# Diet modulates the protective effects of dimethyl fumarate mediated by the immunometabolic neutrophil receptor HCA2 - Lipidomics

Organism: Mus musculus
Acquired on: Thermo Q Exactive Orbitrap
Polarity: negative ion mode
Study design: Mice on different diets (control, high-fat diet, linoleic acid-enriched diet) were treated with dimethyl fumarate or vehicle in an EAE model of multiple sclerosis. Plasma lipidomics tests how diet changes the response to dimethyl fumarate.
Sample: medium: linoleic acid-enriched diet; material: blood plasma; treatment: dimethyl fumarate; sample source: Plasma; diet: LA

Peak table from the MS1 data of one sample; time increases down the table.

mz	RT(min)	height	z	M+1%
1052.698	14.60	2.0e5	-	-
774.417	14.60	2.0e5	-	-
1470.907	14.60	2.0e5	1	81
1508.925	14.60	1.6e5	1	76
882.630	14.60	1.4e5	1	52
1183.601	14.60	1.3e5	1	67
639.523	14.60	1.3e5	-	-
1319.576	14.60	1.1e5	1	46
875.351	14.60	1.1e5	-	-
796.589	14.60	1.0e5	1	40
890.553	14.60	1.0e5	-	-
1251.588	14.60	9.5e4	1	74
1188.674	14.60	8.5e4	-	-
958.543	14.60	7.3e4	-	-
989.594	14.60	5.5e4	-	-
1125.572	14.60	4.6e4	-	-
796.551	14.66	4.6e5	1	44
864.538	14.66	2.1e5	1	48
932.526	14.66	1.9e5	1	40
862.600	14.66	1.4e5	1	46
1000.514	14.66	1.3e5	1	51
656.513	14.66	1.2e5	1	45
1022.594	14.66	8.6e4	-	-
1068.500	14.66	7.9e4	-	-
963.655	14.66	7.7e4	-	-
1136.489	14.66	6.7e4	-	-
898.655	14.66	6.7e4	-	-
802.489	14.66	4.6e4	-	-
894.663	14.71	7.4e5	1	55
872.582	14.71	5.6e5	1	52
1016.730	14.71	4.0e5	1	60
940.570	14.71	2.7e5	-	-
1008.558	14.71	2.2e5	-	-
814.601	14.71	2.0e5	1	53
970.724	14.71	2.0e5	-	-
886.617	14.71	1.5e5	1	40
665.539	14.71	1.4e5	-	-
1212.519	14.71	6.9e4	-	-
1030.637	14.71	6.3e4	-	-
1090.582	14.71	5.8e4	-	-
1197.612	14.80	8.2e5	1	49
846.565	14.80	5.4e5	1	54
2011.291	14.80	5.3e5	-	-
1265.599	14.80	4.8e5	1	48
983.620	14.80	3.4e5	-	-
1051.610	14.80	2.6e5	-	-
1143.641	14.80	2.1e5	-	-
1078.622	14.80	1.7e5	-	-
758.609	14.80	1.3e5	-	-
1943.303	14.86	9.0e5	-	-
857.608	14.86	9.0e5	-	-
2687.973	14.86	8.4e5	1	73
824.663	14.86	7.8e5	1	50
2618.982	14.86	7.2e5	1	171
870.664	14.86	6.2e5	-	-
1817.284	14.86	5.6e5	-	-
915.635	14.86	4.8e5	1	51
1884.269	14.86	4.4e5	1	84
942.654	14.86	3.3e5	-	-
798.599	14.86	3.2e5	-	-
1075.655	14.86	3.0e5	1	60
1952.248	14.86	2.7e5	1	98
667.515	14.86	2.3e5	-	-
2754.960	14.86	2.3e5	-	-
1010.639	14.86	2.2e5	1	48
969.689	14.86	2.1e5	-	-
2020.239	14.86	1.8e5	-	-
1105.858	14.86	1.7e5	-	-
1796.299	14.86	1.6e5	-	-
858.336	14.86	1.5e5	-	-
1037.678	14.86	1.5e5	-	-
936.629	14.86	1.4e5	-	-
1798.299	14.86	1.2e5	-	-
827.683	14.86	1.1e5	-	-
1275.553	14.86	1.1e5	-	-
2483.012	14.91	9.7e5	1	202
901.703	14.91	9.4e5	1	70
2551.004	14.91	8.7e5	1	186
2295.571	14.91	7.5e5	1	173
742.540	14.91	7.1e5	1	59
874.666	14.91	7.0e5	1	52
650.610	14.91	6.3e5	1	42
1017.621	14.91	5.9e5	1	62
957.601	14.91	5.9e5	1	52
1025.588	14.91	3.7e5	1	56
293.176	14.91	3.7e5	1	21
987.634	14.91	2.8e5	-	-
920.676	14.91	2.7e5	-	-
704.563	14.91	2.1e5	1	51
1002.607	14.91	1.8e5	-	-
1156.670	14.91	1.7e5	-	-
1729.313	14.91	1.5e5	-	-
1093.578	14.91	1.4e5	1	65
1771.287	14.91	1.3e5	-	-
1055.622	14.91	1.2e5	-	-
1103.532	14.91	1.0e5	-	-
1865.283	14.91	1.0e5	-	-
405.190	14.91	9.7e4	-	-
362.167	14.91	9.5e4	-	-
794.651	14.98	9.2e5	-	-
1071.593	14.98	5.8e5	1	55
696.616	14.98	4.3e5	1	52
1139.581	14.98	3.7e5	1	45
1238.276	14.98	3.1e5	2	145
1007.664	14.98	2.7e5	1	68
846.659	14.98	2.5e5	-	-
2079.280	14.98	2.3e5	-	-
808.620	14.98	2.0e5	-	-
1207.569	14.98	1.8e5	-	-
1199.619	14.98	1.3e5	-	-
803.565	14.98	1.2e5	-	-
898.582	14.98	1.0e5	-	-
908.640	14.98	8.6e4	-	-
618.584	15.04	9.1e5	1	58
806.609	15.04	6.1e5	-	-
1618.879	15.04	3.4e5	1	97
798.568	15.04	3.1e5	-	-
864.613	15.04	1.8e5	-	-
1006.569	15.04	1.4e5	-	-
1686.863	15.04	8.4e4	-	-
928.628	15.10	9.4e5	1	59
592.568	15.10	6.3e5	1	41
800.618	15.10	6.0e5	1	57
902.611	15.10	5.1e5	1	45
996.615	15.10	4.0e5	1	65
624.594	15.10	3.6e5	1	55
1647.294	15.10	2.6e5	1	101
655.564	15.10	2.1e5	-	-
1715.282	15.10	2.0e5	1	95
734.499	15.10	1.0e5	-	-
1279.827	15.15	6.3e5	1	79
886.655	15.15	6.0e5	1	70
1644.340	15.15	5.6e5	1	111
774.602	15.15	4.3e5	1	49
769.624	15.15	3.9e5	-	-
1618.323	15.15	3.8e5	1	99
863.687	15.15	3.6e5	1	56
1687.314	15.15	3.0e5	1	52
1780.310	15.15	2.7e5	1	142
1849.301	15.15	2.5e5	-	-
822.565	15.15	2.2e5	-	-
1823.290	15.15	1.9e5	1	57
984.626	15.15	1.5e5	1	74
999.572	15.15	1.5e5	1	42
1784.270	15.15	1.5e5	-	-
991.606	15.15	1.4e5	-	-
1132.589	15.15	1.3e5	1	61
1052.611	15.15	1.3e5	-	-
1038.586	15.15	1.3e5	1	58
1852.264	15.15	1.2e5	-	-
1120.598	15.15	7.8e4	-	-
876.681	15.20	9.8e5	1	57
1103.611	15.20	7.6e5	1	54
848.581	15.20	7.5e5	1	56
680.621	15.20	5.0e5	1	54
1171.599	15.20	4.6e5	1	59
916.569	15.20	3.0e5	-	-
1064.602	15.20	2.6e5	1	49
1239.585	15.20	2.5e5	1	73
944.667	15.20	2.5e5	-	-
1755.300	15.20	2.4e5	-	-
984.556	15.20	2.2e5	-	-
1307.571	15.20	1.8e5	1	47
889.621	15.20	1.7e5	-	-
1891.272	15.20	1.5e5	-	-
822.636	15.20	1.4e5	-	-
981.654	15.20	1.3e5	-	-
1052.542	15.20	1.2e5	-	-
1443.548	15.20	1.1e5	-	-
1185.612	15.20	9.1e4	-	-
1117.627	15.20	8.5e4	-	-
1641.335	15.26	5.8e5	1	93
1709.321	15.26	3.3e5	1	70
726.627	15.26	2.7e5	1	35
1668.355	15.26	2.6e5	-	-
802.563	15.26	2.2e5	-	-
734.632	15.26	1.9e5	-	-
1113.564	15.26	1.9e5	1	62
1777.308	15.26	1.9e5	1	127
897.684	15.26	1.9e5	-	-
912.635	15.26	1.8e5	1	31
838.597	15.26	1.7e5	-	-
1845.297	15.26	1.6e5	1	115
938.783	15.26	1.5e5	-	-
1200.577	15.26	1.1e5	-	-
1375.559	15.26	1.1e5	-	-
1981.265	15.26	9.5e4	-	-
908.594	15.31	8.1e5	1	57
868.689	15.31	8.0e5	1	63
936.674	15.31	6.2e5	1	60
976.581	15.31	5.9e5	1	76
804.576	15.31	5.8e5	1	42
936.612	15.31	5.0e5	-	-
707.595	15.31	4.1e5	1	42
954.597	15.31	3.9e5	1	37
654.605	15.31	3.8e5	1	45
883.693	15.31	3.5e5	1	71
772.588	15.31	3.4e5	1	47
1664.347	15.31	3.0e5	-	-
680.577	15.31	2.8e5	-	-
1058.635	15.31	2.7e5	-	-
1044.569	15.31	2.2e5	1	103
1735.341	15.31	2.1e5	-	-
1054.523	15.31	1.6e5	-	-
1180.546	15.31	1.4e5	1	110
498.785	15.31	1.2e5	-	-
1022.586	15.31	1.2e5	-	-
892.647	15.31	1.2e5	-	-
512.800	15.31	1.2e5	-	-
886.700	15.31	9.6e4	-	-
1249.539	15.31	7.9e4	-	-
1074.557	15.31	7.7e4	-	-
1268.562	15.31	7.4e4	-	-
900.600	15.31	6.7e4	-	-
1239.833	15.36	4.2e5	1	60
1193.826	15.36	2.1e5	1	87
700.611	15.36	1.5e5	-	-
921.680	15.36	6.2e4	-	-
336.859	15.36	5.1e4	-	-
776.563	15.42	1.2e5	-	-
824.666	15.42	9.0e4	-	-
872.583	15.46	1.2e5	1	60
1486.927	15.46	1.1e5	-	-
960.557	15.46	1.1e5	-	-
1067.778	15.46	7.5e4	-	-
901.602	15.46	3.9e4	-	-
872.688	15.49	9.8e5	1	54
804.595	15.49	7.2e5	1	55
964.634	15.49	5.5e5	1	52
1076.837	15.49	5.2e5	1	70
664.591	15.49	4.4e5	1	47
842.675	15.49	3.5e5	1	47
882.580	15.49	3.3e5	1	62
618.585	15.49	2.7e5	1	33
950.567	15.49	2.7e5	1	55
824.582	15.49	2.4e5	1	48
750.547	15.49	2.3e5	1	44
910.599	15.49	2.2e5	1	54
968.714	15.49	1.9e5	-	-
765.606	15.49	1.7e5	1	63
944.561	15.49	1.6e5	1	49
1032.622	15.49	1.6e5	-	-
1018.555	15.49	1.6e5	-	-
620.601	15.49	1.5e5	1	46
905.684	15.49	1.3e5	-	-
892.569	15.49	1.2e5	1	52
978.646	15.49	1.1e5	1	56
928.583	15.49	9.5e4	-	-
927.578	15.49	8.0e4	-	-
1100.610	15.49	7.9e4	-	-
1087.545	15.49	7.9e4	-	-
1168.601	15.49	6.5e4	-	-
910.658	15.55	4.5e5	1	62
850.656	15.55	1.7e5	1	56
1071.596	15.55	1.2e5	-	-
866.631	15.55	9.9e4	-	-
880.692	15.55	6.5e4	1	57
1046.633	15.55	6.4e4	1	60
1017.625	15.55	6.3e4	-	-
768.594	15.55	4.3e4	-	-
917.641	15.55	4.2e4	-	-
891.634	15.55	3.7e4	-	-
799.668	15.59	3.5e5	1	59
1197.615	15.59	3.1e5	1	57
1130.631	15.59	2.9e5	1	64
840.615	15.59	2.5e5	1	47
894.662	15.59	2.5e5	1	56
1266.606	15.59	1.8e5	-	-
1333.590	15.59	1.6e5	1	63
1469.567	15.59	9.1e4	-	-
1161.737	15.59	7.0e4	1	71
1207.570	15.59	6.3e4	1	70
1537.554	15.59	6.2e4	1	64
1670.355	15.59	5.8e4	1	76
1347.608	15.59	5.5e4	1	75
1275.556	15.59	5.3e4	1	76
1146.613	15.59	5.1e4	-	-
1078.626	15.59	5.1e4	-	-
1119.597	15.59	4.7e4	-	-
1006.632	15.59	4.6e4	-	-
1141.593	15.59	4.6e4	-	-
1343.546	15.59	4.5e4	1	82
904.716	15.59	4.3e4	-	-
1048.647	15.59	4.2e4	-	-
962.651	15.59	3.8e4	-	-
927.678	15.65	6.9e5	1	68
995.665	15.65	3.7e5	1	50
814.600	15.65	2.8e5	1	52
1063.652	15.65	2.5e5	1	47
1401.577	15.65	1.1e5	1	70
666.605	15.65	1.1e5	-	-
1605.540	15.65	5.8e4	-	-
1187.587	15.65	4.8e4	-	-
1053.617	15.65	4.5e4	-	-
1808.342	15.65	4.2e4	-	-
673.379	15.69	1.1e5	1	37
663.350	15.69	8.7e4	-	-
912.673	15.71	3.8e5	-	-
1564.910	15.71	1.8e5	1	92
640.591	15.71	1.7e5	1	54
1632.894	15.71	8.6e4	1	73
1451.863	15.71	6.5e4	1	73
1187.754	15.71	4.0e4	-	-
1700.887	15.71	3.9e4	-	-
1383.875	15.75	1.7e5	1	65
594.585	15.75	9.5e4	1	51
842.629	15.75	7.4e4	-	-
1279.619	15.75	6.5e4	-	-
774.620	15.75	5.7e4	-	-
657.581	15.75	4.8e4	-	-
727.624	15.78	8.0e5	1	46
806.611	15.78	6.3e5	1	54
754.660	15.78	1.8e5	1	59
703.607	15.78	1.7e5	1	27
778.620	15.78	1.2e5	1	66
958.812	15.78	1.1e5	1	62
864.615	15.78	1.0e5	-	-
1211.634	15.78	8.0e4	1	59
768.556	15.78	8.0e4	-	-
1039.724	15.78	7.5e4	1	55
986.725	15.78	7.0e4	-	-
724.649	15.78	6.5e4	1	38
893.672	15.78	6.2e4	-	-
792.540	15.78	6.0e4	-	-
829.537	15.78	3.9e4	-	-
824.614	15.78	3.7e4	-	-
782.610	15.83	9.0e5	1	50
833.678	15.83	5.0e5	1	45
1036.756	15.83	4.5e5	1	65
939.684	15.83	3.1e5	1	59
1007.672	15.83	1.7e5	1	61
874.599	15.83	1.3e5	1	59
811.674	15.83	1.3e5	-	-
1075.659	15.83	1.2e5	1	53
752.563	15.83	1.2e5	-	-
637.591	15.83	1.2e5	-	-
901.666	15.83	9.8e4	1	45
954.646	15.83	9.1e4	1	58
1143.647	15.83	8.8e4	1	64
970.731	15.83	6.9e4	-	-
773.656	15.83	6.7e4	1	45
726.547	15.83	6.4e4	-	-
942.588	15.83	6.0e4	1	58
1010.574	15.83	5.1e4	-	-
654.583	15.83	4.8e4	-	-
1022.633	15.83	4.8e4	-	-
794.570	15.83	4.1e4	-	-
678.607	15.86	6.1e5	1	47
856.690	15.86	5.6e5	-	-
812.666	15.86	4.7e5	1	50
808.670	15.86	4.3e5	1	53
632.601	15.86	4.0e5	1	42
695.598	15.86	2.1e5	1	43
990.750	15.86	1.9e5	1	56
668.579	15.86	1.7e5	-	-
1104.744	15.86	1.4e5	1	55
922.661	15.86	1.4e5	1	49
744.595	15.86	1.2e5	1	42
692.622	15.86	6.3e4	-	-
969.655	15.86	5.7e4	1	50
670.580	15.86	5.6e4	-	-
892.648	15.86	5.0e4	-	-
1054.562	15.86	5.0e4	-	-
1415.594	15.86	4.5e4	-	-
1280.622	15.86	4.4e4	-	-
1037.642	15.86	4.2e4	-	-
1122.549	15.86	4.0e4	-	-
510.882	15.86	3.7e4	-	-
662.612	15.91	8.2e4	1	48
875.658	15.91	7.7e4	-	-
640.537	15.91	6.7e4	-	-
657.528	15.91	5.5e4	-	-
648.367	15.91	5.4e4	-	-
546.528	15.91	4.6e4	-	-
701.608	15.95	9.0e5	1	43
816.615	15.95	5.1e5	1	46
848.644	15.95	9.9e4	-	-
884.603	15.95	8.3e4	1	66
885.712	15.95	7.6e4	-	-
674.588	15.98	9.2e5	1	44
728.645	15.98	2.8e5	1	44
790.600	15.98	1.7e5	1	46
752.604	15.98	1.6e5	1	36
802.516	15.98	1.0e5	-	-
800.517	15.98	9.4e4	-	-
698.632	15.98	6.6e4	-	-
900.674	15.98	6.1e4	-	-
798.600	15.98	5.0e4	-	-
1081.668	15.98	4.4e4	-	-
780.594	16.02	8.6e5	1	51
877.704	16.02	7.5e5	1	49
958.684	16.02	4.9e5	1	59
880.668	16.02	2.6e5	1	48
1026.673	16.02	1.8e5	1	40
932.795	16.02	1.8e5	1	62
848.580	16.02	1.6e5	1	44
946.694	16.02	1.5e5	1	45
945.690	16.02	1.2e5	-	-
907.687	16.02	1.0e5	1	76
2054.278	16.02	8.3e4	1	119
